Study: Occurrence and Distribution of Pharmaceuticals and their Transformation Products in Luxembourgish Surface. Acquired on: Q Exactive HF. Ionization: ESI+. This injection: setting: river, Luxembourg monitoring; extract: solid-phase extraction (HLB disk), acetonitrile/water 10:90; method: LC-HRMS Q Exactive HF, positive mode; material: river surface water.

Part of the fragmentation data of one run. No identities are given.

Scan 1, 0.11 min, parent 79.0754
61.0108 35
62.0186 8
62.9901 4
63.9978 100

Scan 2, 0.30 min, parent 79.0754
61.0108 36
62.0186 8
62.9901 3
63.9979 100

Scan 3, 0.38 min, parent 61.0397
61.0286 37
61.0398 100
61.0479 53
61.0650 8
61.0779 3
61.0843 10

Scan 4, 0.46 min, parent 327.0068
51.9051 2
56.0027 2
71.0407 3
98.9842 100
100.0757 8
113.0833 5
116.9947 4
174.9922 15
233.0354 3
266.9971 3
280.1733 2
286.9465 3
294.9810 5

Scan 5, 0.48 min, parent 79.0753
61.0108 34
62.0186 8
62.9900 3
63.9978 100

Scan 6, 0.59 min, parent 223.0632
57.0700 9
83.0856 7
93.0700 5
107.0854 8
109.1012 7
121.1011 8
135.0806 5
135.1166 10
139.0755 6
149.0233 11
163.1479 8
177.1635 7
181.1222 7
195.0146 9
205.1223 7
205.1586 12
207.0325 9
223.0633 100

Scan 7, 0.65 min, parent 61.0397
52.9184 1
61.0398 100

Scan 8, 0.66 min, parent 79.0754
61.0108 36
62.0186 8
62.9900 3
63.9978 100

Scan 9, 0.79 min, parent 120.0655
56.0497 28
58.0288 4
60.0445 74
61.0285 6
65.0387 5
72.0444 100
74.0600 9
84.0445 41
90.0551 7
91.0544 7
92.0495 17
92.0574 20
101.8631 5
102.0550 34
120.0656 32

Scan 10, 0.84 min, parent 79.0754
61.0108 35
62.0186 8
62.9901 3
63.9979 100

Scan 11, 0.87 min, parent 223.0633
73.0284 5
107.0855 6
109.1012 7
121.1011 6
135.1169 7
149.0233 8
149.0960 7
163.1118 9
163.1481 7
167.0857 9
177.1273 6
181.1223 6
187.1481 5
195.0142 7
205.1227 11
205.1583 10
207.0320 6
223.0635 100

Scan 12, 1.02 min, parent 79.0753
61.0108 37
62.0186 7
62.9900 4
63.9978 100

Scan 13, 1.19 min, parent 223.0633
73.0284 7
81.0700 9
83.0856 6
95.0857 8
97.0645 7
107.0854 9
109.1011 9
121.1012 11
135.1170 10
163.1114 11
163.1484 9
167.0856 11
195.0138 7
195.0806 7
205.1225 8
205.1584 13
207.0323 8
223.0632 100

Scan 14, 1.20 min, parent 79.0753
61.0108 35
62.0186 8
62.9901 3
63.9979 100

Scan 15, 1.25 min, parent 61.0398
61.0286 34
61.0398 100
61.0479 51
61.0649 10
61.0780 2
61.0843 8

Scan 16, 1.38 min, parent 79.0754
61.0108 34
62.0186 8
62.9901 4
63.9979 100

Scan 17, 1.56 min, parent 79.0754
61.0108 35
62.0186 7
62.9900 4
63.9979 100

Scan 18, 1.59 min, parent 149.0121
78.9970 3
84.9597 3
93.0128 5
93.0701 2
97.0077 31
105.0337 2
106.9920 24
109.0649 1
111.0233 100
121.0077 14
121.0285 12
121.0649 8
121.1013 1
125.0026 80
125.0390 4
131.0494 2
135.0235 2
139.0182 44

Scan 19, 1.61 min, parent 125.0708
78.9970 4
93.0127 5
95.0284 1
96.0682 2
97.0076 18
111.0232 100
125.0709 33

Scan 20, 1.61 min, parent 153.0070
78.9969 1
84.9597 45
88.9526 1
93.0127 6
97.0077 11
102.9703 10
106.9920 1
107.0009 2
111.0233 100
116.9859 2
120.9809 4
121.0077 25
121.0161 9
125.0027 4
125.0389 52
134.9965 3
135.0233 3
139.0182 61

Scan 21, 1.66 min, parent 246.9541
154.9074 2
182.9024 100
196.0639 11
200.9126 5
211.7571 2
215.0591 2
218.9835 16
219.0543 3
219.0900 4
224.0433 3
228.9438 4
229.0749 3
229.1584 2
232.9719 2
233.0474 2
233.0589 2
233.0700 2
233.0958 2

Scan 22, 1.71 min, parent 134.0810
56.0496 11
57.0337 17
73.9894 2
79.0544 4
86.0601 19
104.0706 16
106.0041 4
106.0652 5
116.0705 25
120.0200 4
134.0809 100

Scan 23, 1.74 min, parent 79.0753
61.0108 34
62.0186 8
62.9900 4
63.9978 100

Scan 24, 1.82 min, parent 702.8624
90.9766 15
158.9640 23
226.9513 100
294.9383 1
362.9258 4

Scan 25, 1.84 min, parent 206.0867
116.0528 13
178.0387 4
206.0870 100

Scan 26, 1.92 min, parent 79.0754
61.0108 35
62.0186 8
62.9900 4
63.9978 100

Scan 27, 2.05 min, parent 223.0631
81.0697 6
89.0597 7
95.0856 9
107.0855 10
109.0647 6
121.0647 7
121.1012 8
135.1170 13
149.0236 9
149.0961 7
163.1115 8
163.1480 13
167.0857 8
187.1481 7
205.1226 8
205.1587 10
207.0320 7
223.0634 100

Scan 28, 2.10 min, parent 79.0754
61.0108 36
62.0186 8
62.9900 4
63.9978 100

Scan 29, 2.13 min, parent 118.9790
50.9066 1
54.9173 2
55.9662 1
56.9425 3
72.9372 5
79.0544 2
90.9477 8
91.0543 100
102.9480 2
104.9634 8
108.9584 3
117.0700 2

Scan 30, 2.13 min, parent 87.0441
59.0493 3
69.0335 2
69.0699 1
70.0652 1
87.0441 100

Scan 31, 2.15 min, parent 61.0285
61.0286 31
61.0398 100
61.0479 42
61.0650 6
61.0780 2
61.0843 7

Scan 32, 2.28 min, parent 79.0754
61.0108 35
62.0187 9
62.9901 4
63.9979 100

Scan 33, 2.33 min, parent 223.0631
69.0700 5
95.0856 10
97.0648 5
107.0856 7
109.1015 6
121.1011 10
123.1166 5
135.1169 12
139.1118 6
163.1118 8
163.1481 9
177.1272 7
177.1634 6
195.0137 5
205.1224 7
205.1589 11
207.0322 10
223.0636 100

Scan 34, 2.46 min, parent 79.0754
61.0108 35
62.0186 8
62.9901 3
63.9979 100

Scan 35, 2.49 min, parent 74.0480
56.0497 100
57.0337 21
57.0701 2

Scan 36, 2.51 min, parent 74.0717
56.0497 100
57.0337 30

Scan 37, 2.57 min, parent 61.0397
59.9392 1
61.0286 16
61.0398 100
61.0479 52
61.0780 2
61.0843 8

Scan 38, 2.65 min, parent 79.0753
61.0108 37
62.0186 9
62.9900 4
63.9978 100

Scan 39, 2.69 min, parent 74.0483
56.0497 100
57.0337 28
57.0701 7

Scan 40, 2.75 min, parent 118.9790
60.0763 2
72.9371 3
90.9478 6
91.0543 100
104.9634 6
108.9582 2
117.0696 2

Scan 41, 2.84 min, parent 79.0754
61.0108 36
62.0186 8
62.9900 3
63.9979 100

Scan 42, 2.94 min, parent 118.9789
53.9328 1
56.9054 1
56.9425 2
59.9306 2
60.0659 1
60.0764 2
72.9373 5
79.0543 3
90.9477 9
91.0543 100
92.9109 1
102.9478 2
104.9633 11
108.9582 2
115.0922 1
117.0698 2

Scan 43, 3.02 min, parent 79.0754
61.0108 36
62.0186 8
62.9901 3
63.9979 100

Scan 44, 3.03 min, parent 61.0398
61.0286 35
61.0398 100
61.0479 51
61.0650 8
61.0779 2
61.0843 8

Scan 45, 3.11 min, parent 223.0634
81.0699 6
83.0855 8
93.0701 7
107.0857 6
109.1014 8
121.1014 11
135.1169 9
149.0236 7
163.1482 6
165.0917 6
167.1066 6
177.1272 6
187.1480 7
195.0130 6
205.1220 8
205.1589 12
207.0317 9
223.0637 100

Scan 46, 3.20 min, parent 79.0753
61.0108 36
62.0186 8
62.9900 4
63.9978 100

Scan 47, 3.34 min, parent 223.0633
81.0698 5
83.0854 6
93.0698 7
95.0856 6
107.0854 8
109.1011 9
123.0804 6
135.1168 8
149.0235 7
149.0959 6
149.1322 7
163.1118 6
163.1482 7
177.1642 7
205.1222 6
205.1587 8
207.0319 6
223.0636 100

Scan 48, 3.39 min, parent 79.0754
61.0108 34
62.0186 8
62.9901 4
63.9979 100

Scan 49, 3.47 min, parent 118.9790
56.9425 3
72.9372 5
79.0543 1
90.9478 8
91.0543 100
99.8647 1
102.9479 2
103.0543 1
104.9634 10
105.0036 2
108.9582 2
117.0698 2

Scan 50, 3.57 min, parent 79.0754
61.0108 36
62.0186 8
62.9900 3
63.9979 100

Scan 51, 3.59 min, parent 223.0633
57.0700 7
69.0699 5
81.0698 6
83.0491 5
95.0856 6
97.0648 5
121.1008 9
135.1169 9
149.0235 10
163.1118 5
163.1484 6
167.0854 8
177.1277 5
177.1641 7
205.1223 5
205.1587 12
207.0319 8
223.0635 100

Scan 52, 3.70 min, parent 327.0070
66.0907 3
98.9842 100
100.0758 10
113.0836 6
116.9949 4
157.8072 3
174.9922 16
175.1288 2
177.0086 2
206.0332 3
209.7524 6
209.7622 4
222.9594 3
225.1295 3
255.9133 3
294.9797 5

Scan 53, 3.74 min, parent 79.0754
61.0108 35
62.0186 8
62.9901 3
63.9979 100

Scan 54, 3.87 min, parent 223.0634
81.0702 5
85.0649 5
95.0856 7
109.1010 5
121.1011 10
131.0856 4
135.1169 9
149.0236 7
149.1323 6
153.0910 5
163.1118 5
163.1485 5
176.9719 6
195.0811 5
205.1228 7
205.1587 12
207.0319 6
223.0636 100

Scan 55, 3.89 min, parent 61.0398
61.0286 40
61.0398 100
61.0479 49
61.0650 8
61.0780 2
61.0843 8

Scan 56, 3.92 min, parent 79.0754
61.0108 35
62.0186 8
62.9900 3
63.9979 100

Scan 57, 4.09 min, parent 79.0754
61.0108 34
62.0186 8
62.9901 3
63.9979 100

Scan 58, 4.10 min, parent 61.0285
61.0286 38
61.0398 100
61.0479 56
61.0780 3
61.0843 10

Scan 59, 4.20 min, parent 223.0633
81.0699 5
93.0700 5
95.0856 8
107.0856 7
121.0649 5
121.1011 6
135.1166 9
149.0232 5
149.0959 6
163.1115 6
163.1477 7
167.0858 5
181.1222 5
195.0803 7
205.1223 8
205.1584 10
207.0323 5
223.0636 100

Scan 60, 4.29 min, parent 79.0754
61.0108 36
62.0186 8
62.9901 3
63.9979 100

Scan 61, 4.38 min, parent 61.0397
61.0286 44
61.0398 100
61.0479 56
61.0649 11
61.0779 2
61.0843 9

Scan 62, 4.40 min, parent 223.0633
57.0702 5
93.0700 6
95.0856 6
97.0649 6
107.0857 6
109.1012 6
121.0645 6
121.1013 9
135.1170 9
149.0962 6
163.1118 6
163.1479 5
177.1277 6
195.0144 5
205.1224 6
205.1590 9
207.0315 5
223.0636 100

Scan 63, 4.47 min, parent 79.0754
61.0108 35
62.0186 8
62.9900 4
63.9979 100

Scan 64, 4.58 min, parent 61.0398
54.0514 1
61.0399 100

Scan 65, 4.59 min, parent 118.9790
50.9303 1
51.0426 1
56.9424 2
58.0239 1
72.9371 5
79.0543 2
90.9478 9
91.0543 100
104.9635 13
108.9582 3
117.0703 3

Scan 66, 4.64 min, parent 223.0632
81.0700 6
89.0598 6
95.0856 8
107.0855 9
109.1013 8
121.1010 9
135.0804 6
149.0233 7
163.1119 11
163.1479 7
167.0856 7
177.1275 8
177.1636 6
195.0808 8
205.1213 8
205.1589 12
207.0316 8
223.0635 100

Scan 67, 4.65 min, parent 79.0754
61.0108 34
62.0186 8
62.9901 3
63.9979 100

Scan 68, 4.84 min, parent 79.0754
61.0108 36
62.0186 8
62.9901 4
63.9979 100

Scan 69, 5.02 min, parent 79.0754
61.0108 35
62.0186 8
62.9900 3
63.9979 100

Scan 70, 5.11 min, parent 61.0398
61.0286 40
61.0398 100
61.0479 47
61.0650 10
61.0779 2
61.0842 7

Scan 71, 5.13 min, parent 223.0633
73.0285 9
95.0855 9
107.0856 7
111.0801 7
121.0645 8
121.1012 11
125.0960 7
135.1170 10
139.0757 6
149.0234 6
163.1120 8
163.1482 7
167.0856 8
195.0139 6
205.1588 11
205.1954 6
207.0320 8
223.0636 100

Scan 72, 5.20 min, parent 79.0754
61.0108 34
62.0187 9
62.9901 3
63.9979 100

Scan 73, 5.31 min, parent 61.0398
53.9506 1
61.0398 100

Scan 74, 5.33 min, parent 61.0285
61.0286 47
61.0398 100
61.0479 54
61.0649 11
61.0779 2
61.0843 9
